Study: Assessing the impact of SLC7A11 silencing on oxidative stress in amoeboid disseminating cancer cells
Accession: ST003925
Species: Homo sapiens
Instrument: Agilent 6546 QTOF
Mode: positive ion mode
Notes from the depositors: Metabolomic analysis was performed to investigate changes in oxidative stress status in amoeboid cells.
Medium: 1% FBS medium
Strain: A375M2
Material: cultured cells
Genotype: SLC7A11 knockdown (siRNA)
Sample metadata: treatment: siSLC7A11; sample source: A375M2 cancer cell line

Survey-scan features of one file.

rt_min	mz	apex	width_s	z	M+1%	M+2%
10.12	909.934	7.5e3	9	3	91	-
10.12	781.334	7.1e3	10	-	-	-
10.12	957.290	7.0e3	10	3	123	-
10.12	1023.425	7.0e3	5	-	-	-
10.12	659.669	6.7e3	6	-	-	-
10.12	1074.077	6.6e3	9	2	118	-
10.12	818.844	6.5e3	5	2	104	-
10.12	795.691	6.1e3	6	-	-	-
10.12	795.605	6.1e3	8	-	-	-
10.12	659.898	5.9e3	8	-	-	-
10.12	1093.445	5.7e3	7	-	-	-
10.12	860.064	5.6e3	7	-	-	-
10.12	861.971	5.6e3	5	-	-	-
10.12	1093.693	5.5e3	11	-	-	-
10.14	952.403	2.5e4	6	3	129	-
10.14	190.179	2.3e4	5	-	-	-
10.14	1071.454	2.2e4	8	-	-	-
10.14	779.334	2.2e4	8	-	-	-
10.14	1071.575	2.1e4	10	-	-	-
10.14	714.557	1.9e4	7	3	101	-
10.14	952.849	1.9e4	8	-	-	-
10.14	779.881	1.8e4	7	-	-	-
10.14	857.866	1.7e4	6	-	-	-
10.14	859.464	1.6e4	8	2	62	-
10.14	1071.329	1.5e4	7	2	103	-
10.14	781.514	1.5e4	8	-	-	-
10.14	1224.377	1.4e4	8	-	-	-
10.14	714.473	1.4e4	8	3	131	-
10.14	859.560	1.4e4	9	-	-	-
10.14	780.063	1.4e4	7	-	-	-
10.14	781.606	1.3e4	8	-	-	-
10.14	859.762	1.2e4	10	-	-	-
10.14	779.971	1.2e4	9	-	-	-
10.14	1071.957	1.1e4	6	-	-	-
10.14	875.164	1.0e4	6	-	-	-
10.14	716.556	1.0e4	6	-	-	-
10.14	1224.659	1.0e4	9	-	-	-
10.14	781.424	9.7e3	10	-	-	-
10.14	716.473	9.7e3	5	-	-	-
10.14	781.785	9.4e3	8	-	-	-
10.14	861.762	9.3e3	8	-	-	-
10.14	955.282	9.3e3	6	-	-	-
10.14	1224.232	9.3e3	10	-	-	-
10.14	859.361	9.3e3	8	2	133	-
10.14	779.244	9.1e3	7	-	-	-
10.14	1224.802	9.1e3	7	-	-	-
10.14	957.620	8.8e3	9	-	-	-
10.14	922.001	8.7e3	34	-	-	-
10.14	1074.323	8.2e3	8	-	-	-
10.14	953.066	8.1e3	8	-	-	-
10.14	909.828	8.0e3	5	3	112	-
10.14	909.819	7.8e3	10	3	115	-
10.14	877.360	7.4e3	6	-	-	-
10.14	861.961	7.4e3	4	-	-	-
10.14	954.732	7.3e3	8	3	216	-
10.14	952.185	7.2e3	7	-	-	-
10.14	781.877	6.8e3	7	-	-	-
10.14	780.153	6.7e3	10	-	-	-
10.14	1074.464	6.7e3	7	-	-	-
10.14	909.713	6.4e3	7	3	136	-
10.14	959.954	6.3e3	7	-	-	-
10.14	716.639	6.1e3	9	-	-	-
10.14	783.609	6.0e3	5	-	-	-
10.14	996.714	5.9e3	7	-	-	-
10.14	861.164	5.9e3	4	-	-	-
10.14	879.458	5.7e3	5	-	-	-
10.14	1249.658	5.6e3	7	-	-	-
10.14	782.062	5.5e3	7	-	-	-
10.14	877.461	5.5e3	6	-	-	-
10.14	783.692	5.2e3	5	-	-	-
10.16	714.641	2.5e4	9	3	68	-
10.16	857.165	2.2e4	9	2	117	-
10.16	1071.581	1.9e4	7	-	-	-
10.16	954.959	1.7e4	6	-	-	-
10.16	859.663	1.6e4	8	-	-	-
10.16	766.621	1.5e4	11	-	-	-
10.16	952.291	1.5e4	8	3	211	-
10.16	861.861	1.4e4	7	-	-	-
10.16	905.727	1.3e4	8	-	-	-
10.16	781.696	1.3e4	8	-	-	-
10.16	954.845	1.3e4	7	3	118	-
10.16	830.337	1.2e4	11	3	135	-
10.16	1107.109	1.2e4	7	-	-	-
10.16	906.093	1.2e4	10	-	-	-
10.16	857.065	1.1e4	6	-	-	-
10.16	905.821	1.1e4	9	-	-	-
10.16	1071.207	1.0e4	7	2	190	-
10.16	1224.513	8.9e3	7	-	-	-
10.16	766.540	8.8e3	7	-	-	-
10.16	1071.945	8.6e3	7	-	-	-
10.16	712.222	8.5e3	7	-	-	-
10.16	783.516	8.1e3	7	-	-	-
10.16	954.740	7.7e3	8	3	204	-
10.16	659.822	7.4e3	8	-	-	-
10.16	874.960	7.4e3	9	-	-	-
10.16	1126.554	7.3e3	12	-	-	-
10.16	957.732	7.2e3	7	-	-	-
10.16	857.965	7.1e3	9	-	-	-
10.16	1093.454	7.0e3	4	-	-	-
10.16	1093.574	6.9e3	7	-	-	-
10.16	795.513	6.7e3	8	-	-	-
10.16	830.255	6.4e3	10	-	-	-
10.16	957.177	6.4e3	8	-	-	-
10.16	716.724	6.2e3	7	-	-	-
10.16	960.063	6.2e3	7	-	-	-
10.16	906.281	6.1e3	12	-	-	-
10.16	957.523	6.1e3	9	-	-	-
10.16	957.063	5.9e3	10	3	143	-
10.16	1224.091	5.9e3	6	-	-	-
10.16	659.744	5.7e3	7	-	-	-
10.16	863.963	5.6e3	7	-	-	-
10.16	818.951	5.4e3	8	-	-	-
10.16	744.858	5.4e3	6	-	-	-
10.16	799.232	5.4e3	7	-	-	-
10.16	976.503	5.3e3	10	-	-	-
10.16	1126.668	5.2e3	5	-	-	-
10.17	830.503	2.0e4	7	-	-	-
10.17	906.003	1.6e4	8	-	-	-
10.17	766.773	1.6e4	7	-	-	-
10.17	766.698	1.6e4	8	-	-	-
10.17	830.421	1.5e4	9	3	108	-
10.17	766.930	1.5e4	7	-	-	-
10.17	766.853	1.5e4	9	-	-	-
10.17	905.912	1.5e4	9	-	-	-
10.17	996.400	1.4e4	8	-	-	-
10.17	406.277	1.3e4	4	-	-	-
10.17	712.077	1.1e4	7	-	-	-
10.17	1107.119	1.0e4	6	-	-	-
10.17	996.501	1.0e4	9	-	-	-
10.17	996.304	1.0e4	8	2	83	-
10.17	715.058	9.6e3	7	-	-	-
10.17	955.295	9.0e3	11	-	-	-
10.17	996.604	8.3e3	9	-	-	-
10.17	712.148	8.2e3	12	-	-	-
10.17	711.934	8.1e3	7	-	-	-
10.17	1106.889	7.7e3	9	3	124	-
10.17	877.162	7.6e3	6	-	-	-
10.17	1074.451	7.4e3	10	-	-	-
10.17	972.063	7.0e3	13	-	-	-
10.17	1245.248	6.8e3	7	-	-	-
10.17	1245.495	6.6e3	6	-	-	-
10.17	832.582	6.1e3	10	-	-	-
10.17	1071.074	5.9e3	10	-	-	-
10.17	927.545	5.7e3	4	-	-	-
10.17	906.367	5.7e3	9	-	-	-
10.17	971.952	5.6e3	12	3	114	-
10.17	907.912	5.3e3	6	-	-	-
10.19	830.588	1.7e4	8	-	-	-
10.19	906.182	1.2e4	6	-	-	-
10.19	712.007	1.0e4	9	-	-	-
10.19	830.838	9.9e3	8	-	-	-
10.19	766.550	9.0e3	7	-	-	-
10.19	996.507	8.1e3	16	-	-	-
10.19	783.421	7.2e3	9	-	-	-
10.19	779.980	7.1e3	6	-	-	-
10.21	318.163	1.3e4	4	-	-	-
10.21	583.289	1.2e4	6	-	-	-
10.21	608.380	9.5e3	5	-	-	-
10.21	952.962	9.0e3	8	-	-	-
10.21	830.925	8.7e3	7	-	-	-
10.21	195.112	8.1e3	5	-	-	-
10.21	712.291	6.4e3	8	-	-	-
10.22	952.528	1.0e4	9	-	-	-
10.22	869.863	6.5e3	10	-	-	-
10.22	922.007	6.4e3	7	-	-	-
10.22	790.791	5.4e3	5	-	-	-
10.24	372.151	1.1e4	5	-	-	-
10.24	869.971	7.7e3	9	-	-	-
10.24	790.974	7.5e3	8	-	-	-
10.24	952.853	6.8e3	5	-	-	-
10.24	791.065	6.4e3	8	-	-	-
10.24	966.408	5.9e3	9	-	-	-
10.24	790.799	5.2e3	5	-	-	-
10.24	1245.381	5.2e3	9	-	-	-
10.26	279.130	1.7e4	5	-	-	-
10.26	127.086	1.3e4	6	-	-	-
10.26	471.058	1.2e4	5	-	-	-
10.26	229.153	1.2e4	5	-	-	-
10.26	113.070	8.8e3	5	-	-	-
10.26	966.516	7.4e3	7	-	-	-
10.26	841.092	7.0e3	6	-	-	-
10.26	870.071	6.7e3	9	-	-	-
10.26	493.039	6.1e3	4	-	-	-
10.27	301.112	1.4e4	5	-	-	-
10.27	126.936	1.1e4	64	-	-	-
10.27	776.394	5.6e3	6	-	-	-
10.29	632.785	6.2e3	54	-	-	-
10.31	450.808	9.5e3	73	-	-	-
10.31	604.789	7.5e3	87	-	-	-
10.31	242.032	6.0e3	7	-	-	-
10.31	791.073	5.5e3	8	-	-	-
10.32	713.417	1.9e4	6	1	40	-
10.32	854.082	1.5e4	8	-	-	-
10.32	130.085	1.1e4	6	-	-	-
10.32	158.080	1.1e4	6	-	-	-
10.32	870.748	1.1e4	5	-	-	-
10.32	136.930	8.4e3	89	-	-	-
10.32	418.876	7.1e3	70	-	-	-
10.32	226.055	6.0e3	5	-	-	-
10.34	340.176	1.6e4	6	-	-	-
10.34	1028.791	1.3e4	6	-	-	-
10.34	269.111	1.2e4	9	-	-	-
10.34	943.056	1.2e4	5	-	-	-
10.34	943.224	1.0e4	9	-	-	-
10.34	1131.469	9.7e3	7	-	-	-
10.34	652.407	8.9e3	4	-	-	-
10.34	943.069	8.8e3	5	-	-	-
10.34	943.142	8.5e3	7	-	-	-
10.34	920.011	8.4e3	6	-	-	-
10.34	943.305	8.3e3	7	-	-	-
10.34	1131.369	8.2e3	5	-	-	-
10.34	1131.666	8.0e3	6	-	-	-
10.34	1028.606	8.0e3	7	-	-	-
10.34	797.282	7.8e3	7	-	-	-
10.34	1028.970	7.7e3	5	-	-	-
10.34	1257.190	7.6e3	4	-	-	-
10.34	410.816	7.2e3	59	-	-	-
10.34	1029.061	7.2e3	9	-	-	-
10.34	910.239	6.5e3	7	-	-	-
10.34	374.914	6.2e3	45	-	-	-
10.34	853.869	6.0e3	7	2	108	-
10.36	854.225	1.1e4	8	-	-	-
10.36	845.152	1.1e4	5	-	-	-
10.36	453.341	1.1e4	6	-	-	-
10.36	919.779	1.1e4	5	-	-	-
10.36	919.857	1.0e4	11	-	-	-
10.36	1257.296	9.3e3	6	-	-	-
10.36	854.300	9.3e3	8	-	-	-
10.36	919.627	8.4e3	10	-	-	-
10.36	853.937	7.8e3	6	-	-	-
10.36	996.424	6.2e3	9	-	-	-
10.36	870.821	5.7e3	6	-	-	-
10.37	854.154	1.8e4	9	-	-	-
10.37	1065.528	1.7e4	12	-	-	-
10.37	999.183	1.6e4	8	-	-	-
10.37	1141.781	1.3e4	9	-	-	-
10.37	1141.422	1.1e4	9	2	87	-
10.37	1141.496	1.0e4	9	-	-	-
10.37	1077.262	8.7e3	12	-	-	-
10.37	1077.128	8.6e3	8	-	-	-
10.37	1154.136	8.6e3	8	-	-	-
10.37	1067.067	8.4e3	4	-	-	-
10.37	1028.873	8.2e3	10	-	-	-
10.37	797.216	8.0e3	7	-	-	-
10.37	1065.332	7.9e3	15	3	261	-
10.37	854.292	7.7e3	14	-	-	-
10.37	1131.567	7.7e3	13	-	-	-
10.37	1131.770	7.6e3	6	-	-	-
10.37	797.345	7.0e3	11	-	-	-
10.37	919.547	6.7e3	6	-	-	-
10.37	788.942	6.6e3	5	-	-	-
10.37	999.237	6.4e3	14	-	-	-
10.37	845.222	6.1e3	4	-	-	-
10.37	940.527	5.8e3	7	-	-	-
10.37	1155.710	5.3e3	5	-	-	-
10.39	1065.598	1.8e4	13	-	-	-
10.39	1065.468	1.7e4	9	-	-	-
10.39	999.062	1.7e4	9	-	-	-
10.39	1141.710	1.4e4	11	-	-	-
10.39	1065.799	1.4e4	9	-	-	-
10.39	1141.641	1.4e4	11	-	-	-
10.39	854.007	1.3e4	7	-	-	-
10.39	999.122	1.2e4	8	-	-	-
10.39	1065.864	1.1e4	15	1	63	-
10.39	1065.931	9.4e3	14	-	-	-
10.39	1154.207	9.2e3	14	-	-	-
10.39	1075.457	8.6e3	10	-	-	-
10.39	919.705	8.1e3	6	-	-	-
10.39	998.875	7.8e3	14	2	77	-
10.39	1067.259	7.6e3	10	-	-	-
10.39	1229.385	7.6e3	6	-	-	-
10.39	1028.700	7.6e3	12	-	-	-
10.39	1010.127	7.0e3	7	-	-	-
10.39	1257.521	6.8e3	9	-	-	-
10.39	1077.455	6.8e3	6	-	-	-
10.39	1154.062	6.6e3	9	2	108	-
10.39	1077.663	6.5e3	7	-	-	-
10.39	1229.458	6.3e3	8	-	-	-
10.39	797.078	6.3e3	9	3	105	-
10.39	940.467	6.3e3	7	-	-	-
10.39	1141.351	6.2e3	10	2	144	-
10.39	1088.916	6.0e3	10	-	-	-
10.39	999.321	6.0e3	6	-	-	-
10.39	1143.138	6.0e3	6	-	-	-
10.39	1077.535	5.9e3	6	-	-	-
10.39	870.665	5.4e3	15	-	-	-
10.39	1143.418	5.2e3	8	-	-	-
10.41	1074.136	1.8e4	10	-	-	-
10.41	1065.458	1.5e4	6	-	-	-
10.41	998.998	1.5e4	8	-	-	-
10.41	1065.396	1.3e4	8	3	113	-
10.41	1154.279	1.1e4	10	-	-	-
10.41	1163.139	1.0e4	10	-	-	-
10.41	1077.194	1.0e4	11	-	-	-
10.41	998.812	1.0e4	7	2	62	-
10.41	999.249	9.5e3	8	-	-	-
10.41	1150.362	9.1e3	11	-	-	-
10.41	998.937	8.4e3	11	-	-	-
10.41	1077.326	8.2e3	15	-	-	-
10.41	1073.599	8.0e3	13	3	305	-
10.41	1238.921	7.9e3	10	-	-	-
10.41	1152.285	6.1e3	10	-	-	-
10.41	1166.555	6.1e3	8	-	-	-
10.41	1153.924	6.1e3	4	-	-	-
10.41	1229.230	6.0e3	10	-	-	-
10.41	996.174	5.9e3	7	-	-	-
10.41	1239.231	5.5e3	6	-	-	-
10.41	1142.071	5.4e3	5	-	-	-
10.41	1195.413	5.2e3	5	-	-	-
10.41	1086.006	5.2e3	7	-	-	-
10.42	1073.802	2.1e4	8	-	-	-
10.42	1006.938	2.0e4	10	-	-	-
10.42	1006.873	1.9e4	8	-	-	-
10.42	1150.712	1.7e4	10	-	-	-
10.42	1006.812	1.5e4	8	-	-	-
10.42	1006.688	1.2e4	12	-	-	-
10.42	1150.930	1.0e4	9	-	-	-
10.42	1141.567	9.5e3	10	-	-	-
10.42	1077.396	9.2e3	10	-	-	-
10.42	1085.526	9.0e3	13	-	-	-
10.42	1075.399	8.4e3	11	-	-	-
10.42	1075.270	8.1e3	8	-	-	-
10.42	1252.613	7.9e3	5	-	-	-
10.42	1152.211	7.6e3	11	-	-	-
10.42	797.208	7.5e3	11	-	-	-
10.42	1150.287	6.9e3	13	2	207	-
10.42	1252.459	6.1e3	6	-	-	-
10.42	1162.998	6.0e3	11	2	104	-
10.42	1000.495	5.9e3	8	-	-	-
10.42	1097.459	5.7e3	7	-	-	-
10.42	947.773	5.7e3	7	-	-	-
10.42	1018.120	5.6e3	8	-	-	-
10.42	1086.064	5.4e3	6	-	-	-
10.42	1175.632	5.2e3	5	-	-	-
10.42	1077.519	5.2e3	6	-	-	-
10.44	1073.865	2.1e4	10	-	-	-
10.44	1150.498	1.9e4	8	-	-	-
10.44	1150.426	1.7e4	10	-	-	-
10.44	1007.000	1.6e4	11	-	-	-
10.44	1006.753	1.4e4	7	-	-	-
10.44	1073.731	1.4e4	10	3	161	-
10.44	1163.211	1.1e4	10	-	-	-
10.44	1073.668	1.1e4	9	3	198	-
10.44	1007.064	9.8e3	12	-	-	-
10.44	1085.600	9.7e3	11	-	-	-
10.44	1150.347	9.6e3	15	-	-	-
10.44	1150.997	9.1e3	7	1	73	-
10.44	295.113	9.0e3	8	-	-	-
10.44	1077.466	8.9e3	7	-	-	-
10.44	1175.560	7.8e3	9	-	-	-
10.44	1085.728	7.7e3	15	-	-	-
10.44	1075.594	7.6e3	13	-	-	-
10.44	947.704	7.5e3	12	-	-	-
10.44	1085.867	7.3e3	13	-	-	-
10.44	1017.749	7.1e3	12	-	-	-
10.44	1162.924	6.9e3	11	2	84	-
10.44	1087.066	6.7e3	5	-	-	-
10.44	1151.855	6.6e3	5	2	104	-
10.44	1239.309	6.6e3	7	-	-	-
10.44	1238.836	6.4e3	5	-	-	-
10.44	1017.811	6.3e3	9	-	-	-
10.44	1008.186	6.2e3	5	-	-	-
10.44	1075.667	6.1e3	8	-	-	-
10.44	947.821	5.9e3	17	-	-	-
10.44	1178.558	5.8e3	7	-	-	-
10.46	1150.642	1.7e4	14	-	-	-
10.46	1074.201	1.6e4	7	-	-	-
10.46	1085.663	1.4e4	9	-	-	-
10.46	1085.797	9.1e3	13	-	-	-
10.46	1017.871	9.1e3	9	-	-	-
10.46	1163.287	8.9e3	12	-	-	-
10.46	1006.622	8.6e3	14	2	120	-
10.46	1152.071	7.6e3	9	-	-	-
10.46	1097.327	7.3e3	6	-	-	-
10.46	1097.400	6.9e3	6	-	-	-
10.46	947.757	6.4e3	6	-	-	-
10.46	1153.990	6.2e3	13	2	121	-
10.46	1075.138	6.1e3	7	3	120	-
10.46	1017.934	5.9e3	11	-	-	-
10.47	1150.567	1.7e4	10	-	-	-
10.47	296.158	1.1e4	6	-	-	-
10.47	1065.341	9.4e3	11	-	-	-
10.47	166.046	8.6e3	8	-	-	-
10.47	1239.077	7.5e3	12	-	-	-
10.47	856.875	7.2e3	5	-	-	-
10.47	947.588	7.2e3	8	-	-	-
10.47	940.299	6.5e3	9	-	-	-
10.47	1075.540	6.0e3	13	-	-	-
10.47	1097.585	5.5e3	8	-	-	-
10.47	1087.193	5.4e3	9	-	-	-
10.49	1065.418	8.3e3	6	-	-	-
10.49	976.809	8.0e3	6	-	-	-
10.49	978.706	7.8e3	7	-	-	-
10.49	171.111	7.6e3	4	-	-	-
10.49	1065.727	7.5e3	9	-	-	-
10.49	1085.932	7.4e3	11	-	-	-
10.49	976.721	7.3e3	4	-	-	-
10.49	978.556	7.3e3	5	-	-	-
10.49	1067.239	7.2e3	5	-	-	-
10.49	978.471	6.9e3	5	-	-	-
